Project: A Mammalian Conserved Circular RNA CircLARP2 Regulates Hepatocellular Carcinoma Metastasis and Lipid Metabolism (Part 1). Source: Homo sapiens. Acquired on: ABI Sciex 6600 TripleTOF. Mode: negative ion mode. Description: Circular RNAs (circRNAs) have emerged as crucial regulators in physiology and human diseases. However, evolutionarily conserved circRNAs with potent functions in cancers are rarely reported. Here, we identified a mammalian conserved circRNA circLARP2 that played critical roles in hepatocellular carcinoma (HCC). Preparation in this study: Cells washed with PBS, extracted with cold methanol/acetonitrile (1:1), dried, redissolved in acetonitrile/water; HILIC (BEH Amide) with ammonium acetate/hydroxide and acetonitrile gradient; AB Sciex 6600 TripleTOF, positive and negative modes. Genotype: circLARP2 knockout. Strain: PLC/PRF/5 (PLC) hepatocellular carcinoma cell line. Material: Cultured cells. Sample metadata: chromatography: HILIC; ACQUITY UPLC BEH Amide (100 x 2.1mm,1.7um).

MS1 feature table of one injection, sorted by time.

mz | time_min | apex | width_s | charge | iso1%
880.610 | 11.07 | 9.3e5 | 8 | 1 | 72
788.997 | 11.07 | 4.8e5 | 6 | - | -
1506.153 | 11.09 | 9.9e5 | 6 | 1 | 88
873.673 | 11.09 | 7.3e5 | 7 | 1 | 79
1600.195 | 11.10 | 7.5e5 | 6 | 1 | 85
1253.760 | 11.10 | 4.8e5 | 6 | - | -
847.659 | 11.10 | 3.3e5 | 9 | - | -
1588.196 | 11.12 | 8.0e5 | 7 | 1 | 101
1614.208 | 11.12 | 2.9e5 | 7 | - | -
1612.213 | 11.12 | 2.5e5 | 7 | - | -
1618.204 | 11.12 | 2.3e5 | 5 | 1 | 96
538.523 | 11.13 | 1.1e6 | 7 | 1 | 38
802.601 | 11.13 | 1.1e6 | 8 | - | -
1558.184 | 11.13 | 9.3e5 | 6 | 1 | 110
704.527 | 11.13 | 9.1e5 | 9 | 1 | 46
886.582 | 11.13 | 4.7e5 | 10 | 1 | 77
1379.847 | 11.13 | 4.0e5 | 7 | 1 | 79
1582.181 | 11.13 | 3.4e5 | 7 | - | -
1593.203 | 11.13 | 2.5e5 | 13 | - | -
1609.204 | 11.13 | 2.0e5 | 5 | 1 | 108
1548.147 | 11.15 | 9.4e5 | 7 | 1 | 101
1584.197 | 11.15 | 4.4e5 | 9 | 1 | 63
832.568 | 11.15 | 4.1e5 | 10 | - | -
912.600 | 11.15 | 3.0e5 | 12 | 1 | 89
882.587 | 11.15 | 2.5e5 | 13 | - | -
1235.803 | 11.16 | 9.6e5 | 8 | 1 | 83
892.646 | 11.16 | 9.5e5 | 7 | 1 | 56
1544.151 | 11.16 | 8.8e5 | 7 | 1 | 76
1574.170 | 11.16 | 6.9e5 | 12 | 1 | 69
1551.098 | 11.16 | 5.6e5 | 5 | - | -
1540.184 | 11.16 | 3.8e5 | 4 | - | -
852.615 | 11.16 | 3.5e5 | 8 | - | -
764.189 | 11.16 | 3.1e5 | 5 | - | -
842.535 | 11.18 | 1.2e6 | 8 | 1 | 53
1615.215 | 11.18 | 2.6e5 | 5 | - | -
552.501 | 11.18 | 1.9e5 | 4 | - | -
1590.212 | 11.19 | 9.4e5 | 13 | 1 | 94
1484.167 | 11.19 | 4.3e5 | 5 | 1 | 115
1525.150 | 11.19 | 4.2e5 | 7 | - | -
774.935 | 11.19 | 3.0e5 | 8 | - | -
